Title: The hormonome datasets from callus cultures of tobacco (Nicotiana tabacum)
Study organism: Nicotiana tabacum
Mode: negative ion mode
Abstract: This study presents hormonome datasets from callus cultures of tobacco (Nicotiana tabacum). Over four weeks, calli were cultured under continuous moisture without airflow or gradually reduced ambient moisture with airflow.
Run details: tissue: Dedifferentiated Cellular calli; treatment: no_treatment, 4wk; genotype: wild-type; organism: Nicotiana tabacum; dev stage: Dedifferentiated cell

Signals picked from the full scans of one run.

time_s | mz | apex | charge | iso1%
988 | 209.118 | 1.4e4 | - | -
988 | 208.985 | 1.9e3 | - | -
988 | 214.145 | 1.7e4 | - | -
990 | 214.150 | 1.3e3 | - | -
991 | 214.063 | 1.6e3 | - | -
992 | 214.153 | 1.1e3 | - | -
994 | 209.013 | 1.3e3 | - | -
995 | 214.080 | 9.6e2 | - | -
997 | 209.014 | 1.1e3 | - | -
1000 | 209.057 | 2.0e3 | - | -
1002 | 214.153 | 3.1e3 | - | -
1002 | 214.072 | 1.2e3 | - | -
1003 | 209.046 | 8.5e3 | - | -
1003 | 208.940 | 3.2e3 | - | -
1006 | 214.088 | 7.3e2 | - | -
1007 | 214.063 | 1.9e3 | - | -
1009 | 209.009 | 4.8e3 | - | -
1010 | 214.036 | 1.0e3 | - | -
1010 | 209.155 | 2.0e3 | - | -
1011 | 208.985 | 1.4e3 | - | -
1011 | 209.021 | 7.7e2 | - | -
1011 | 214.003 | 1.6e3 | - | -
1014 | 214.072 | 1.2e3 | - | -
1016 | 209.014 | 1.1e3 | - | -
1017 | 214.088 | 8.3e2 | - | -
1018 | 214.003 | 1.3e3 | - | -
1021 | 331.192 | 2.5e3 | - | -
1021 | 333.136 | 7.3e3 | - | -
1022 | 331.168 | 1.7e3 | - | -
1023 | 333.229 | 2.2e3 | - | -
1023 | 333.156 | 4.4e3 | - | -
1023 | 331.192 | 2.0e3 | - | -
1024 | 331.071 | 3.8e3 | - | -
1025 | 331.131 | 6.8e3 | - | -
1027 | 333.208 | 2.0e3 | - | -
1028 | 331.177 | 7.1e4 | - | -
1029 | 333.183 | 3.3e3 | - | -
1030 | 333.151 | 1.2e4 | - | -
1031 | 331.140 | 1.2e4 | - | -
1032 | 333.099 | 1.5e3 | - | -
1035 | 331.120 | 5.2e3 | - | -
1035 | 331.249 | 1.3e4 | - | -
1036 | 333.111 | 2.5e3 | - | -
1037 | 333.119 | 2.2e3 | - | -
1038 | 333.098 | 2.6e3 | - | -
1039 | 333.229 | 1.9e3 | - | -
1040 | 333.182 | 2.1e3 | - | -
1040 | 331.148 | 9.3e3 | - | -
1040 | 331.167 | 6.0e3 | - | -
1040 | 333.156 | 5.0e3 | - | -
1043 | 333.192 | 4.8e4 | - | -
1045 | 333.208 | 1.8e3 | - | -
1045 | 331.203 | 1.8e4 | - | -
1046 | 333.229 | 1.5e3 | - | -
1047 | 333.031 | 6.7e3 | - | -
1050 | 333.245 | 1.9e4 | - | -
1050 | 331.240 | 2.6e6 | - | -
1051 | 333.022 | 1.5e3 | - | -
1054 | 333.182 | 1.7e3 | - | -
1055 | 331.193 | 3.9e3 | - | -
1056 | 331.131 | 1.7e3 | - | -
1059 | 333.208 | 1.6e3 | - | -
1060 | 333.110 | 6.3e3 | - | -
1061 | 331.240 | 9.6e5 | - | -
1061 | 333.245 | 8.9e3 | - | -
1063 | 333.192 | 3.5e4 | - | -
1066 | 333.219 | 1.0e3 | - | -
1067 | 333.119 | 2.9e3 | - | -
1068 | 333.182 | 2.1e3 | - | -
1068 | 333.022 | 1.6e3 | - | -
1070 | 331.192 | 2.5e3 | - | -
1073 | 331.132 | 1.7e3 | - | -
1075 | 331.177 | 9.1e4 | - | -
1075 | 331.203 | 6.3e4 | - | -
1075 | 333.120 | 2.3e3 | - | -
1076 | 333.207 | 2.3e3 | - | -
1077 | 331.070 | 2.1e3 | - | -
1080 | 331.121 | 4.9e3 | - | -
1080 | 333.168 | 2.3e6 | - | -
1080 | 331.250 | 1.9e4 | - | -
1081 | 331.000 | 1.4e4 | - | -
1082 | 331.155 | 1.2e4 | - | -
1083 | 331.192 | 1.9e3 | - | -
1084 | 331.167 | 9.9e3 | - | -
1084 | 331.131 | 1.8e3 | - | -
1085 | 333.229 | 1.9e3 | - | -
1087 | 331.148 | 3.8e3 | - | -
1087 | 333.075 | 1.5e3 | - | -
1089 | 333.207 | 1.9e3 | - | -
1090 | 333.183 | 1.6e3 | - | -
1091 | 333.120 | 2.7e3 | - | -
1093 | 331.119 | 4.5e3 | - | -
1093 | 331.131 | 1.7e3 | - | -
1093 | 333.112 | 1.6e3 | - | -
1095 | 333.075 | 2.4e3 | - | -
1096 | 331.153 | 1.0e5 | - | -
1096 | 331.177 | 9.5e4 | - | -
1097 | 333.157 | 6.5e3 | - | -
1098 | 333.182 | 3.1e3 | - | -
1099 | 333.208 | 2.3e3 | - | -
1099 | 333.023 | 1.5e3 | - | -
1100 | 331.203 | 7.6e3 | - | -
1103 | 333.111 | 1.8e3 | - | -
1104 | 331.192 | 1.6e3 | - | -
1105 | 333.022 | 1.8e3 | - | -
1106 | 331.104 | 4.6e3 | - | -
1107 | 333.229 | 4.6e3 | - | -
1109 | 331.140 | 7.2e3 | - | -
1111 | 322.151 | 3.1e3 | - | -
1112 | 322.143 | 4.4e3 | - | -
1114 | 328.221 | 5.5e5 | - | -
1118 | 322.130 | 2.4e3 | - | -
1120 | 328.177 | 4.0e3 | - | -
1120 | 328.149 | 3.0e3 | - | -
1121 | 328.119 | 3.3e3 | - | -
1122 | 322.143 | 4.3e3 | - | -
1123 | 322.239 | 2.4e3 | - | -
1128 | 328.196 | 2.0e3 | - | -
1130 | 328.139 | 6.5e3 | - | -
1132 | 328.223 | 6.0e5 | - | -
1133 | 322.100 | 2.1e3 | - | -
1135 | 328.119 | 2.4e3 | - | -
1135 | 328.167 | 1.4e3 | - | -
1136 | 322.187 | 5.0e3 | - | -
1141 | 322.143 | 3.7e3 | - | -
1142 | 322.239 | 2.7e3 | - | -
1143 | 328.149 | 3.7e3 | - | -
1145 | 322.094 | 2.0e3 | - | -
1149 | 328.119 | 3.1e3 | - | -
1150 | 322.094 | 1.8e3 | - | -
1150 | 328.130 | 1.6e3 | - | -
1152 | 328.053 | 1.1e3 | - | -
1158 | 328.222 | 3.8e5 | - | -
1158 | 322.130 | 2.4e3 | - | -
1163 | 322.211 | 2.1e3 | - | -
1163 | 328.148 | 1.5e3 | - | -
1168 | 322.130 | 3.1e3 | - | -
1168 | 322.094 | 1.5e3 | - | -
1169 | 322.175 | 8.1e3 | - | -
1169 | 322.143 | 4.5e3 | - | -
1171 | 322.107 | 2.9e3 | - | -
1173 | 328.223 | 5.2e6 | - | -
1173 | 322.203 | 3.6e5 | - | -
1174 | 328.185 | 2.3e4 | - | -
1178 | 328.140 | 4.5e3 | - | -
1179 | 322.130 | 2.1e3 | - | -
1182 | 322.188 | 1.5e3 | - | -
1182 | 328.168 | 1.6e3 | - | -
1185 | 328.168 | 1.6e3 | - | -
1186 | 322.143 | 4.2e3 | - | -
1188 | 328.120 | 3.5e3 | - | -
1191 | 322.175 | 8.8e3 | - | -
1198 | 322.211 | 3.4e3 | - | -
1199 | 322.187 | 9.8e3 | - | -
1200 | 328.149 | 3.4e3 | - | -
1203 | 328.119 | 1.9e3 | - | -
1203 | 322.136 | 2.2e4 | - | -
1209 | 328.140 | 7.2e3 | - | -
1211 | 328.119 | 2.0e3 | - | -
1215 | 322.143 | 2.7e3 | - | -
1219 | 328.053 | 1.5e3 | - | -
1219 | 328.119 | 2.2e3 | - | -
1222 | 322.143 | 2.0e3 | - | -
1226 | 328.119 | 2.1e3 | - | -
